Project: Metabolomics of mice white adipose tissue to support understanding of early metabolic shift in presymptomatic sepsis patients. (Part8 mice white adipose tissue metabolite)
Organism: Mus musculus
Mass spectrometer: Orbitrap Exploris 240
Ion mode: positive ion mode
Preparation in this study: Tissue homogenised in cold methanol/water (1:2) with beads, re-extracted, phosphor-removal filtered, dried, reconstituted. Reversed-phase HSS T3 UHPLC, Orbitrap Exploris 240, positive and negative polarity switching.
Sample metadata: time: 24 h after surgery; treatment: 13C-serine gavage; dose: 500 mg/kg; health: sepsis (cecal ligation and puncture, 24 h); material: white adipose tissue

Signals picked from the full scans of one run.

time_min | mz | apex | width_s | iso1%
5.52 | 347.265 | 8.1e5 | 3 | 16
5.52 | 596.295 | 6.8e5 | 3 | -
5.52 | 601.273 | 6.5e5 | 3 | 59
5.52 | 823.344 | 5.9e5 | 2 | 48
5.52 | 175.134 | 5.5e5 | 3 | -
5.52 | 558.341 | 5.3e5 | 2 | -
5.52 | 611.761 | 5.1e5 | 3 | -
5.52 | 801.361 | 4.7e5 | 3 | -
5.52 | 628.233 | 4.1e5 | 3 | 37
5.52 | 973.484 | 3.5e5 | 3 | 70
5.52 | 109.092 | 2.9e5 | 3 | -
5.52 | 623.255 | 2.5e5 | 2 | -
5.52 | 447.189 | 1.9e5 | 3 | -
5.52 | 813.354 | 1.8e5 | 3 | -
5.52 | 674.238 | 1.6e5 | 3 | -
5.52 | 315.064 | 1.5e5 | 3 | -
5.52 | 391.997 | 1.0e5 | 5 | -
5.52 | 272.066 | 1.0e5 | 4 | -
5.53 | 126.118 | 8.0e5 | 3 | -
5.53 | 80.049 | 7.3e5 | 6 | 6
5.53 | 612.263 | 6.3e5 | 3 | 35
5.53 | 138.093 | 4.5e5 | 3 | -
5.53 | 595.288 | 2.7e5 | 3 | -
5.53 | 136.080 | 2.7e5 | 3 | -
5.53 | 446.182 | 2.5e5 | 3 | -
5.53 | 679.349 | 2.4e5 | 3 | -
5.53 | 745.428 | 2.2e5 | 3 | -
5.53 | 195.112 | 2.2e5 | 3 | -
5.53 | 423.167 | 2.1e5 | 3 | -
5.53 | 804.365 | 2.1e5 | 3 | 67
5.53 | 627.732 | 1.7e5 | 3 | -
5.53 | 792.872 | 1.7e5 | 3 | -
5.53 | 400.178 | 1.7e5 | 3 | -
5.53 | 156.126 | 1.6e5 | 3 | -
5.53 | 686.834 | 1.6e5 | 3 | -
5.53 | 110.098 | 1.5e5 | 3 | -
5.53 | 155.097 | 1.5e5 | 3 | -
5.53 | 258.089 | 1.5e5 | 4 | -
5.53 | 108.086 | 1.3e5 | 3 | -
5.53 | 291.064 | 1.3e5 | 4 | -
5.53 | 385.213 | 1.3e5 | 3 | -
5.53 | 273.055 | 1.1e5 | 3 | -
5.53 | 794.878 | 1.0e5 | 3 | -
5.53 | 112.081 | 9.8e4 | 3 | -
5.53 | 278.057 | 7.7e4 | 3 | -
5.53 | 218.100 | 7.7e4 | 3 | -
5.53 | 154.123 | 7.1e4 | 14 | -
5.53 | 416.227 | 7.0e4 | 3 | -
5.54 | 359.240 | 3.3e5 | 3 | -
5.54 | 172.124 | 2.7e5 | 3 | -
5.54 | 225.196 | 1.7e5 | 2 | -
5.54 | 221.095 | 1.3e5 | 2 | -
5.55 | 265.079 | 4.0e5 | 5 | -
5.55 | 100.076 | 2.4e5 | 24 | -
5.55 | 322.187 | 1.1e5 | 2 | -
5.55 | 624.817 | 8.3e4 | 2 | -
5.56 | 209.102 | 4.3e5 | 3 | 8
5.56 | 368.145 | 3.2e5 | 3 | -
5.56 | 373.281 | 1.3e5 | 3 | -
5.56 | 163.096 | 1.2e5 | 4 | -
5.56 | 231.084 | 1.2e5 | 3 | -
5.57 | 188.068 | 3.9e5 | 3 | -
5.57 | 149.060 | 3.2e5 | 3 | -
5.57 | 266.011 | 2.8e5 | 3 | -
5.57 | 131.049 | 1.7e5 | 3 | -
5.58 | 208.133 | 2.9e5 | 5 | 14
5.58 | 184.170 | 1.1e5 | 3 | -
5.60 | 384.772 | 5.3e5 | 3 | 46
5.60 | 249.127 | 1.2e5 | 3 | -
5.60 | 256.850 | 9.4e4 | 2 | -
5.61 | 300.217 | 3.9e5 | 3 | -
5.61 | 221.170 | 3.1e5 | 2 | -
5.61 | 487.295 | 1.1e5 | 3 | -
5.61 | 136.112 | 9.5e4 | 8 | -
5.61 | 417.246 | 8.9e4 | 3 | -
5.62 | 222.149 | 2.6e5 | 3 | -
5.62 | 562.943 | 1.2e5 | 3 | -
5.62 | 647.372 | 9.8e4 | 3 | -
5.63 | 817.454 | 4.2e5 | 3 | 91
5.63 | 563.278 | 3.7e5 | 3 | 69
5.63 | 552.633 | 1.4e5 | 3 | 84
5.63 | 409.231 | 1.0e5 | 3 | -
5.64 | 605.955 | 1.8e5 | 4 | 120
5.64 | 264.159 | 1.6e5 | 3 | -
5.64 | 234.178 | 9.7e4 | 2 | -
5.64 | 467.348 | 9.2e4 | 3 | -
5.65 | 295.129 | 1.5e5 | 3 | -
5.65 | 263.889 | 1.5e5 | 58 | -
5.65 | 253.118 | 1.1e5 | 2 | -
5.65 | 394.681 | 9.8e4 | 3 | -
5.66 | 264.873 | 1.7e5 | 82 | -
5.66 | 159.065 | 7.6e4 | 3 | -
5.66 | 154.050 | 7.1e4 | 3 | -
5.68 | 281.149 | 4.1e5 | 3 | -
5.68 | 398.141 | 1.9e5 | 3 | -
5.68 | 180.102 | 8.7e4 | 6 | -
5.68 | 127.075 | 8.2e4 | 8 | -
5.69 | 89.060 | 9.4e5 | 4 | 4
5.69 | 133.086 | 8.0e5 | 4 | 7
5.69 | 217.105 | 3.6e5 | 4 | -
5.69 | 177.112 | 3.4e5 | 4 | -
5.69 | 219.134 | 3.1e5 | 4 | -
5.69 | 212.149 | 9.8e4 | 4 | -
5.69 | 389.708 | 8.3e4 | 3 | -
5.69 | 114.066 | 7.6e4 | 69 | -
5.70 | 241.215 | 3.7e5 | 3 | -
5.70 | 494.261 | 2.5e5 | 3 | -
5.70 | 137.046 | 2.4e5 | 4 | -
5.70 | 251.077 | 2.1e5 | 3 | -
5.70 | 377.146 | 1.6e5 | 3 | -
5.71 | 318.191 | 9.9e4 | 3 | -
5.71 | 437.251 | 8.8e4 | 3 | -
5.74 | 306.197 | 2.6e5 | 3 | 28
5.74 | 246.145 | 1.3e5 | 3 | -
5.74 | 286.182 | 1.3e5 | 3 | -
5.74 | 203.139 | 1.0e5 | 2 | -
5.75 | 481.798 | 2.0e5 | 3 | 49
5.75 | 321.535 | 1.4e5 | 3 | 64
5.75 | 677.361 | 1.0e5 | 3 | 117
5.75 | 179.091 | 9.4e4 | 4 | -
5.75 | 250.144 | 7.7e4 | 10 | -
5.75 | 73.028 | 7.5e4 | 6 | -
5.75 | 629.367 | 7.3e4 | 3 | 98
5.76 | 256.850 | 6.7e5 | 3 | 45
5.76 | 300.202 | 3.5e5 | 4 | -
5.76 | 380.193 | 1.3e5 | 3 | -
5.77 | 372.170 | 5.9e5 | 3 | 14
5.77 | 293.191 | 1.8e5 | 3 | -
5.77 | 283.175 | 1.7e5 | 4 | -
5.77 | 540.801 | 1.7e5 | 4 | -
5.77 | 264.188 | 1.2e5 | 3 | -
5.77 | 585.375 | 1.2e5 | 3 | -
5.78 | 595.325 | 1.5e5 | 3 | -
5.78 | 664.786 | 1.3e5 | 4 | 84
5.79 | 202.107 | 4.8e5 | 4 | -
5.79 | 260.160 | 2.9e5 | 3 | -
5.79 | 243.134 | 1.0e5 | 3 | -
5.81 | 269.159 | 5.0e5 | 5 | 10
5.81 | 90.055 | 2.7e5 | 4 | -
5.81 | 237.123 | 2.6e5 | 3 | -
5.81 | 184.097 | 1.7e5 | 4 | -
5.81 | 510.309 | 1.6e5 | 3 | 60
5.81 | 340.542 | 1.2e5 | 3 | -
5.81 | 265.196 | 9.4e4 | 4 | -
5.81 | 258.074 | 8.2e4 | 3 | -
5.82 | 449.218 | 2.9e5 | 3 | -
5.82 | 827.409 | 2.1e5 | 4 | 72
5.82 | 671.805 | 1.8e5 | 3 | 94
5.82 | 249.127 | 1.4e5 | 3 | -
5.82 | 827.158 | 1.2e5 | 3 | 131
5.82 | 517.777 | 8.2e4 | 5 | -
5.83 | 206.139 | 8.8e5 | 4 | 10
5.83 | 234.178 | 2.5e5 | 4 | -
5.83 | 196.097 | 1.7e5 | 3 | -
5.83 | 467.348 | 1.5e5 | 3 | -
5.83 | 228.121 | 1.2e5 | 4 | -
5.84 | 221.170 | 8.8e5 | 3 | 29
5.84 | 193.138 | 2.0e5 | 3 | -
5.84 | 196.170 | 1.6e5 | 120 | -
5.84 | 165.112 | 9.5e4 | 5 | -
5.86 | 203.139 | 6.6e5 | 4 | -
5.86 | 299.190 | 5.6e5 | 3 | 35
5.86 | 132.102 | 1.5e5 | 4 | -
5.86 | 553.305 | 1.4e5 | 3 | 45
5.88 | 115.039 | 5.2e5 | 3 | -
5.89 | 300.217 | 8.5e5 | 3 | -
5.89 | 233.149 | 3.4e5 | 3 | -
5.89 | 205.071 | 1.7e5 | 3 | -
5.89 | 252.109 | 1.6e5 | 4 | -
5.90 | 256.850 | 9.2e5 | 3 | 47
5.90 | 215.088 | 1.5e5 | 3 | -
5.90 | 304.176 | 1.5e5 | 166 | -
5.90 | 362.759 | 1.1e5 | 3 | -
5.91 | 269.159 | 4.1e5 | 3 | 10
5.91 | 135.102 | 1.7e5 | 4 | -
5.91 | 157.083 | 1.3e5 | 3 | -
5.91 | 758.422 | 9.2e4 | 2 | 110
5.91 | 281.099 | 9.0e4 | 3 | -
5.92 | 270.155 | 2.2e5 | 3 | -
5.92 | 401.689 | 2.2e5 | 2 | -
5.92 | 300.200 | 1.5e5 | 5 | -
5.92 | 663.689 | 1.3e5 | 4 | -
5.92 | 292.201 | 1.3e5 | 3 | -
5.92 | 235.118 | 7.5e4 | 3 | -
5.92 | 599.390 | 7.5e4 | 3 | -
5.93 | 293.191 | 6.4e5 | 4 | 36
5.93 | 159.102 | 3.8e5 | 4 | -
5.93 | 258.170 | 3.7e5 | 3 | -
5.93 | 585.375 | 2.6e5 | 2 | 28
5.93 | 85.065 | 2.5e5 | 4 | -
5.93 | 436.260 | 1.7e5 | 3 | 72
5.93 | 653.887 | 1.1e5 | 3 | -
5.95 | 264.188 | 2.5e5 | 3 | 31
5.95 | 376.187 | 2.1e5 | 3 | -
5.95 | 95.060 | 2.0e5 | 6 | -
5.95 | 71.049 | 7.4e4 | 4 | -
5.96 | 231.170 | 1.8e5 | 3 | -
5.96 | 662.694 | 1.6e5 | 3 | 112
5.97 | 526.361 | 3.8e5 | 8 | 57
5.97 | 344.228 | 3.4e5 | 3 | -
5.97 | 480.192 | 9.9e4 | 3 | -
5.98 | 557.293 | 3.3e5 | 3 | -
5.98 | 336.203 | 2.2e5 | 3 | -
5.98 | 165.112 | 2.2e5 | 3 | -
5.98 | 243.134 | 1.5e5 | 3 | -
5.98 | 112.114 | 1.3e5 | 3 | -
5.98 | 436.782 | 1.0e5 | 3 | -
5.98 | 103.075 | 9.8e4 | 4 | -
5.99 | 183.149 | 1.5e5 | 3 | -
6.00 | 133.086 | 7.5e5 | 3 | -
6.00 | 580.620 | 4.0e5 | 3 | 105
6.00 | 203.139 | 3.0e5 | 3 | -
6.00 | 177.112 | 2.6e5 | 3 | -
6.00 | 261.131 | 2.6e5 | 3 | -
6.00 | 395.193 | 7.4e4 | 2 | -
6.00 | 434.781 | 7.3e4 | 3 | -
6.02 | 195.113 | 2.1e5 | 5 | -
6.02 | 105.070 | 2.0e5 | 3 | -
6.02 | 362.759 | 1.8e5 | 3 | -
6.02 | 122.096 | 1.5e5 | 4 | -
6.02 | 302.207 | 1.1e5 | 3 | -
6.02 | 247.128 | 1.1e5 | 3 | -
6.02 | 476.624 | 9.3e4 | 3 | 99
6.02 | 186.112 | 8.7e4 | 4 | -
6.02 | 242.175 | 7.7e4 | 3 | -
6.02 | 714.433 | 7.6e4 | 3 | -
6.03 | 351.243 | 4.5e5 | 3 | 55
6.03 | 178.134 | 1.9e5 | 3 | -
6.03 | 375.767 | 1.9e5 | 3 | 43
6.03 | 402.212 | 1.2e5 | 3 | -
6.04 | 692.045 | 2.3e5 | 3 | 107
6.04 | 229.155 | 1.3e5 | 5 | -
6.04 | 636.891 | 1.3e5 | 3 | 71
6.04 | 484.282 | 1.2e5 | 3 | -
6.04 | 157.086 | 9.6e4 | 3 | -
6.05 | 313.186 | 3.7e5 | 5 | 15
6.05 | 424.930 | 1.3e5 | 3 | -
6.05 | 208.133 | 1.3e5 | 7 | -
6.06 | 235.111 | 4.2e5 | 3 | -
6.06 | 292.201 | 2.3e5 | 3 | -
6.06 | 330.212 | 1.4e5 | 5 | -
6.07 | 617.554 | 6.6e5 | 3 | 40
6.07 | 617.303 | 5.4e5 | 3 | 93
6.07 | 253.118 | 2.2e5 | 3 | -
6.07 | 347.145 | 1.3e5 | 3 | -
6.07 | 171.114 | 8.7e4 | 3 | -
6.07 | 244.154 | 8.5e4 | 3 | -
6.09 | 135.102 | 3.6e5 | 7 | -
6.09 | 157.083 | 2.3e5 | 6 | -
6.09 | 647.679 | 1.4e5 | 3 | 101
6.09 | 619.995 | 1.1e5 | 3 | 106
6.09 | 434.780 | 8.9e4 | 3 | -
6.09 | 371.229 | 7.6e4 | 3 | -
6.10 | 571.286 | 5.4e5 | 3 | 61
6.10 | 404.706 | 4.6e5 | 3 | -
6.10 | 530.716 | 2.4e5 | 3 | 59
6.10 | 500.259 | 2.0e5 | 3 | 48
6.10 | 328.160 | 1.7e5 | 3 | -
6.10 | 350.217 | 1.7e5 | 3 | -
6.10 | 563.666 | 1.4e5 | 3 | -
6.10 | 336.159 | 1.3e5 | 3 | -
6.11 | 332.218 | 4.6e5 | 3 | -
6.11 | 117.091 | 2.4e5 | 7 | -
6.11 | 294.145 | 1.4e5 | 3 | -
6.11 | 607.626 | 1.1e5 | 2 | -
6.11 | 606.959 | 9.1e4 | 3 | -
6.12 | 388.254 | 2.9e5 | 3 | -
6.12 | 653.307 | 2.0e5 | 3 | 72
6.12 | 95.085 | 1.7e5 | 7 | -
6.12 | 203.091 | 1.5e5 | 3 | -
6.12 | 187.097 | 9.6e4 | 11 | -
6.12 | 152.128 | 7.8e4 | 7 | -
6.13 | 290.171 | 6.2e5 | 3 | -
6.13 | 225.121 | 6.0e5 | 5 | 9
6.13 | 222.149 | 3.4e5 | 3 | -
6.13 | 113.096 | 3.4e5 | 5 | -
6.13 | 158.118 | 2.9e5 | 5 | -
6.13 | 348.177 | 2.4e5 | 3 | -
6.13 | 177.112 | 1.6e5 | 4 | -
6.13 | 601.330 | 8.7e4 | 3 | -
6.14 | 313.186 | 3.2e5 | 3 | -
6.14 | 235.111 | 1.7e5 | 3 | -
6.14 | 203.139 | 1.7e5 | 5 | -
6.15 | 314.181 | 6.7e5 | 3 | -
6.15 | 585.292 | 5.8e5 | 3 | 91
6.15 | 297.154 | 5.3e5 | 3 | -
6.15 | 445.636 | 1.9e5 | 7 | 104
6.15 | 772.098 | 1.6e5 | 3 | 153
6.16 | 411.229 | 8.0e5 | 3 | 42
6.16 | 189.073 | 7.6e5 | 76 | 7
6.16 | 701.388 | 3.0e5 | 3 | 109
6.16 | 387.271 | 2.5e5 | 3 | -
6.16 | 179.128 | 1.8e5 | 3 | -
6.16 | 227.079 | 1.7e5 | 3 | -
6.16 | 282.170 | 1.6e5 | 4 | -
6.16 | 146.060 | 1.6e5 | 3 | -
6.16 | 184.144 | 8.7e4 | 5 | -
6.17 | 827.407 | 6.6e5 | 3 | 161
6.17 | 621.058 | 6.1e5 | 3 | 40
6.17 | 620.807 | 5.8e5 | 3 | 87
6.17 | 459.750 | 5.0e5 | 2 | 39
6.17 | 460.001 | 4.7e5 | 3 | -
6.17 | 619.992 | 4.6e5 | 3 | 91
6.17 | 544.789 | 2.6e5 | 3 | -
6.17 | 107.070 | 2.5e5 | 11 | -
6.17 | 670.063 | 2.4e5 | 3 | 79
6.17 | 918.994 | 2.2e5 | 3 | 86
6.17 | 68.149 | 1.7e5 | 3 | -
6.17 | 425.449 | 1.2e5 | 3 | -
6.17 | 667.950 | 1.1e5 | 6 | 66
6.17 | 334.479 | 9.7e4 | 7 | -
6.17 | 129.055 | 7.5e4 | 6 | -
6.17 | 752.891 | 7.0e4 | 3 | -
6.19 | 630.638 | 4.8e5 | 3 | 87
6.19 | 488.223 | 4.3e5 | 3 | 44
6.19 | 209.138 | 3.9e5 | 3 | -
6.19 | 726.049 | 3.4e5 | 3 | 89
6.19 | 545.039 | 2.6e5 | 3 | -
6.19 | 574.617 | 2.6e5 | 3 | 100
6.19 | 715.404 | 2.3e5 | 3 | 109
6.19 | 87.044 | 1.6e5 | 4 | -
6.19 | 433.791 | 1.3e5 | 3 | -
6.19 | 425.650 | 1.2e5 | 3 | -
6.19 | 177.076 | 1.0e5 | 4 | -
6.20 | 267.134 | 7.1e5 | 3 | 16
6.20 | 237.123 | 4.2e5 | 3 | -
6.20 | 166.086 | 1.2e5 | 4 | -
6.21 | 146.118 | 7.4e5 | 3 | -
6.21 | 655.691 | 3.7e5 | 3 | 114
6.21 | 86.096 | 3.6e5 | 3 | -
6.21 | 171.115 | 2.6e5 | 3 | -
6.21 | 649.346 | 2.5e5 | 3 | 92
6.21 | 332.182 | 7.1e4 | 3 | -
6.22 | 472.240 | 4.0e5 | 3 | -
6.22 | 569.312 | 3.2e5 | 3 | 57
6.22 | 109.101 | 1.5e5 | 3 | -
6.22 | 173.081 | 1.5e5 | 3 | -
6.22 | 190.107 | 1.0e5 | 3 | -
6.22 | 185.115 | 8.2e4 | 2 | -
6.23 | 425.737 | 4.5e5 | 3 | 48
6.23 | 549.986 | 3.6e5 | 3 | 60
6.23 | 535.064 | 3.4e5 | 3 | -
6.23 | 534.813 | 3.3e5 | 3 | 70
6.23 | 374.239 | 2.5e5 | 4 | -
6.23 | 607.675 | 2.3e5 | 3 | 99
6.23 | 432.280 | 1.9e5 | 3 | -
6.23 | 73.065 | 1.8e5 | 3 | -
6.23 | 712.748 | 1.8e5 | 2 | 151
6.23 | 357.212 | 1.7e5 | 4 | -
6.23 | 403.219 | 1.2e5 | 3 | -
6.24 | 819.194 | 1.2e5 | 3 | -
6.24 | 682.663 | 9.9e4 | 3 | 113
6.24 | 819.596 | 9.9e4 | 3 | 52
6.24 | 719.905 | 8.0e4 | 3 | 73
6.24 | 451.267 | 7.3e4 | 3 | -
6.25 | 314.207 | 3.7e5 | 2 | -
6.25 | 658.176 | 1.6e5 | 3 | -
6.25 | 819.395 | 1.3e5 | 3 | -
6.25 | 818.993 | 1.3e5 | 3 | -
6.25 | 657.975 | 1.2e5 | 3 | -
6.25 | 737.844 | 9.8e4 | 3 | 69
6.25 | 818.793 | 9.0e4 | 3 | -
6.25 | 819.797 | 9.0e4 | 3 | -
6.25 | 682.497 | 7.8e4 | 3 | 146
6.26 | 217.155 | 4.4e5 | 3 | -
6.26 | 372.187 | 3.5e5 | 3 | -
6.26 | 277.118 | 2.1e5 | 3 | -
6.26 | 295.129 | 2.1e5 | 3 | -
6.26 | 187.144 | 1.6e5 | 3 | -
6.26 | 170.117 | 1.3e5 | 3 | -
6.28 | 530.963 | 1.4e5 | 3 | -
6.28 | 577.631 | 8.9e4 | 3 | -
6.28 | 844.442 | 8.5e4 | 3 | -
6.28 | 843.773 | 7.5e4 | 3 | -
6.29 | 209.138 | 4.4e5 | 3 | -
6.29 | 573.817 | 1.4e5 | 3 | -
6.29 | 157.086 | 7.1e4 | 15 | -
6.30 | 426.206 | 4.2e5 | 3 | 53
6.30 | 403.219 | 1.5e5 | 3 | -
6.30 | 504.772 | 1.4e5 | 3 | -
6.30 | 329.218 | 1.1e5 | 3 | -
6.31 | 358.207 | 7.7e5 | 3 | 14
6.31 | 122.096 | 2.2e5 | 4 | -
6.31 | 330.212 | 1.9e5 | 4 | -
6.31 | 341.181 | 1.6e5 | 3 | -
6.31 | 824.201 | 1.3e5 | 3 | -
6.31 | 690.588 | 1.3e5 | 3 | -
6.31 | 690.789 | 1.2e5 | 3 | -
6.31 | 824.601 | 9.6e4 | 3 | -
6.31 | 687.169 | 7.8e4 | 3 | -
6.32 | 828.089 | 6.5e5 | 3 | 77
6.32 | 827.922 | 4.2e5 | 3 | 136
6.32 | 294.861 | 4.2e5 | 3 | 45
6.32 | 169.086 | 3.7e5 | 3 | -
6.32 | 227.175 | 3.6e5 | 4 | 13
6.32 | 950.291 | 2.3e5 | 3 | -
6.32 | 792.077 | 2.1e5 | 3 | 92
6.32 | 950.492 | 2.1e5 | 3 | -
6.32 | 791.910 | 2.0e5 | 2 | 96
6.32 | 658.690 | 1.9e5 | 2 | 90
